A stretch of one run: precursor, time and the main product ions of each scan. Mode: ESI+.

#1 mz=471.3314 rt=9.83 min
471.326 100
109.035 6
367.410 4
469.243 4
132.978 3
468.285 3
282.812 3
274.799 3
419.242 3
390.272 3

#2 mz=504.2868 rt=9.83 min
504.285 100
457.275 24
473.081 18
501.333 16
501.377 16
457.822 16
502.311 15
100.075 15
502.385 12
499.963 11

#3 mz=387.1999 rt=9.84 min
387.200 100
385.257 22
341.191 11
165.069 8
343.203 6
339.347 5
385.335 5
317.081 4
140.067 4
241.109 3

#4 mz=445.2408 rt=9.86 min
445.239 100
443.331 36
399.236 12
360.024 5
80.936 5
341.182 5
390.389 5
427.223 5
399.117 4
400.226 4

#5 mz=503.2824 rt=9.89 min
503.281 100
457.281 10
501.352 9
501.315 5
331.207 5
193.161 5
312.975 4
263.077 4
227.119 4
244.050 4

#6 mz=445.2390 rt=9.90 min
445.241 100
443.340 18
443.294 15
341.191 6
383.135 5
399.229 4
124.081 4
190.947 4
159.080 3
95.083 3

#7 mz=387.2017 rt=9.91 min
387.203 100
385.257 30
341.190 15
163.033 7
384.362 6
133.101 6
385.093 6
326.247 5
255.061 5
302.987 4

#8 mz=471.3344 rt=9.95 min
471.332 100
469.304 7
451.356 7
263.715 6
301.121 6
411.867 6
409.188 5
99.081 5
268.824 5
133.091 4

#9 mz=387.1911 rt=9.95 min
385.261 100
341.198 51
255.237 21
330.025 21
327.175 20
233.187 19
199.075 17
371.218 17
107.965 16
327.102 12

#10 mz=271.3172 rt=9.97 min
271.321 100
85.099 43
234.189 14
256.266 12
167.175 10
160.088 9
268.084 9

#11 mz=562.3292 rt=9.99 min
559.386 100
559.523 63
562.326 58
310.307 50
560.380 46
559.342 29
282.281 25
559.881 25
515.315 24
281.296 20

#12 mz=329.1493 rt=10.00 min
90.975 100
263.897 100
100.883 82
281.039 63
158.967 59
283.134 59
288.153 59
237.139 53
229.070 45
287.189 45

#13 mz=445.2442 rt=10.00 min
445.241 100
443.336 23
399.242 17
443.287 9
400.243 7
443.237 5
173.020 4
403.003 4
201.111 4
341.218 4

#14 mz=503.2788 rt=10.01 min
503.282 100
501.322 11
399.238 11
457.271 7
437.186 6
133.099 6
443.243 6
172.106 5
339.157 5
235.061 5

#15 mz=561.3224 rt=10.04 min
561.323 100
559.379 72
559.515 24
282.279 12
391.011 6
309.324 5
536.355 4
312.326 4
187.095 4
337.225 4

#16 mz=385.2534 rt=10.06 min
383.283 100
385.256 58
341.204 40
383.233 18
262.172 15
97.029 12
184.889 12
315.189 12
121.095 11
211.065 11

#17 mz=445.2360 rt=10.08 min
445.238 100
443.306 21
399.232 12
341.188 8
443.266 8
105.036 7
443.223 5
293.135 4
171.115 4
232.965 4

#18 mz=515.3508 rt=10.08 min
515.355 100
342.193 6
342.923 5
513.503 5
349.152 4
431.236 3
455.336 3
476.987 3
513.346 3
381.653 3

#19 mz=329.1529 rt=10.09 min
329.156 100
90.974 8
327.213 6
283.146 5
202.130 5

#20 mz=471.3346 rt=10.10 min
471.329 100
425.295 5
409.177 5
100.073 5
158.964 4
230.249 4
146.997 4
404.978 4
305.004 4
411.933 4

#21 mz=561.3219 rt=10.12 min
561.325 100
559.379 65
559.515 20
515.323 10
516.318 6
327.342 6
457.281 5
282.275 5
323.261 5
247.096 4

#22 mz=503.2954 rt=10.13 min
501.336 100
457.273 94
501.369 57
403.011 45
400.258 42
276.976 39
250.970 36
151.021 30
265.166 29
351.224 29

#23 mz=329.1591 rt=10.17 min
329.158 100
287.198 8
125.035 7
112.077 7
263.895 7
283.735 7
225.110 6
310.317 5
283.171 5
234.867 5

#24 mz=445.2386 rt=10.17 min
445.240 100
443.329 31
443.299 19
399.240 15
107.966 8
400.234 6
185.885 5
183.057 4
401.976 4
442.962 4

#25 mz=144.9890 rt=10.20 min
121.965 100
131.961 26
122.970 8

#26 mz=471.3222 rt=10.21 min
471.328 100
80.945 9
469.315 9
404.991 6
232.127 6
337.231 6
411.180 5
468.259 5
468.423 5
197.948 5

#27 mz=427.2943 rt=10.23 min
149.108 100
425.315 67
90.973 63
363.176 63
366.995 58
333.090 50
191.008 48
258.876 48
210.064 46
413.220 46

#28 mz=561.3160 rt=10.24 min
559.382 100
561.324 69
559.520 21
515.325 6

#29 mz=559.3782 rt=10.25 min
559.381 100
87.042 12
516.321 10
556.409 9
515.323 8
90.974 8
556.363 8
557.367 6
117.059 6
189.058 6

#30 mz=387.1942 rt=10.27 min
387.199 100
385.250 25
341.192 10
80.948 9
95.081 5
320.971 5
89.057 4
179.033 4
385.214 4
91.054 4

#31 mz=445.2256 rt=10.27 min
443.293 100
399.234 99
443.328 90
341.195 52
107.970 43
165.089 41
118.976 37
397.252 32
191.062 31
215.022 28

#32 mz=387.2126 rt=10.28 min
385.254 100
385.292 51
341.195 30
342.199 17
105.070 14
221.070 13
312.331 11
185.886 9
274.829 9
161.018 9

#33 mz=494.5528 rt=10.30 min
158.967 100
481.803 67
98.982 60
407.220 60
425.086 60
489.818 58
476.304 56
187.035 54
87.045 52
325.213 52

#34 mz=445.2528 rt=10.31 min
443.301 100
443.334 88
399.230 74
353.225 46
187.041 43
96.926 40
319.823 29
442.280 27
150.934 24
291.157 24

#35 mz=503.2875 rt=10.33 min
503.284 100
501.337 13
457.268 5
295.156 5
357.177 5
418.997 4
477.823 4
462.227 4
315.001 3
168.075 3

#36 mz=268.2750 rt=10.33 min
83.083 100
85.101 98
226.253 98
205.173 67
81.066 62
97.101 60
211.039 60
80.946 44
209.204 37
153.933 33

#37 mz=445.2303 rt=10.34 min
445.236 100
443.306 18
399.229 8
341.186 8
390.707 7
362.965 6
107.964 5
132.988 5
353.181 5
353.680 5

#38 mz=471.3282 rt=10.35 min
471.327 100
468.419 7
400.955 5
133.983 4
468.526 4
432.963 4
389.847 4
241.163 4
90.975 4
304.093 4

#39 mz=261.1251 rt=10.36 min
238.870 100
259.240 90
233.922 83
215.060 57

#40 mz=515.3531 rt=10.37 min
515.353 100
129.067 9
472.262 9
429.108 8
471.291 8
229.015 7
378.997 7
513.365 7
511.882 7
479.317 6

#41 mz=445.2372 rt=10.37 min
445.240 100
443.339 17
443.310 17
399.234 13
333.881 6
443.098 5
353.238 5
342.204 4
140.977 4
162.998 4

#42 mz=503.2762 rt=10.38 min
503.283 100
457.286 20
501.359 6
501.404 5
501.300 5
168.067 4
261.859 4
319.128 4
437.201 4
434.135 3

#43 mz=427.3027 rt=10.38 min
427.302 100
90.978 12
300.118 11
358.956 8
179.013 8
282.278 8
302.173 7
425.358 7
311.294 5
294.971 5

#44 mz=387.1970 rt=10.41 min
387.201 100
385.257 23
385.282 19
157.961 7
258.257 6
342.200 5
385.219 5
344.275 5
197.116 4
317.208 4

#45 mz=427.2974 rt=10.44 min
427.301 100
425.284 9
90.977 9
80.947 8
217.009 8
276.050 7
132.990 7
221.079 7
253.116 7
371.171 6

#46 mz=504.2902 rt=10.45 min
457.276 100
117.091 38
145.058 36
386.066 32
381.194 30
447.347 29
133.102 25
388.730 23
172.978 22
256.268 22

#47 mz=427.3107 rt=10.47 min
427.305 100
190.903 14
90.976 14
147.117 8
379.305 8
346.969 8
163.107 7
379.256 7
226.948 7
160.001 6

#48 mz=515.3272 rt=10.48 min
291.134 100
512.395 86
336.805 82
469.310 82
185.156 70
513.083 68
158.963 66
455.035 64
466.204 61
216.872 59

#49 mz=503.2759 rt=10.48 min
501.345 100
501.280 33
292.900 30
369.003 30
298.967 28
501.306 28
153.048 27
427.332 24
80.946 22
225.095 22

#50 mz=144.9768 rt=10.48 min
121.965 100
131.962 28
122.969 4

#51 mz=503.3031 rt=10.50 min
457.277 100
447.276 76
445.244 71
501.340 69
438.200 50
213.010 48
241.101 45
458.285 41
129.069 40
421.010 38

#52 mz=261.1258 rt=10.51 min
90.976 100
151.114 76
259.290 66
126.026 36

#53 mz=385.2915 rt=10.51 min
341.194 100
383.275 93
385.296 31
283.158 16
148.935 15
383.203 14
225.057 13
311.149 13
175.133 12
235.103 12

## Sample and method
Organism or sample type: Homo sapiens
MS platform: maXis
Study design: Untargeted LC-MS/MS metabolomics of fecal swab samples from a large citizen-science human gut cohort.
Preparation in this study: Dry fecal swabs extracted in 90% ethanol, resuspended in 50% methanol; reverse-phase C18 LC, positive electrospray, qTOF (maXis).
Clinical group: unhealthy (not otherwise specified)
Material: feces
Extract: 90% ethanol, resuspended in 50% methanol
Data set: AmericanGut3K dataset
Keywords: Fecal
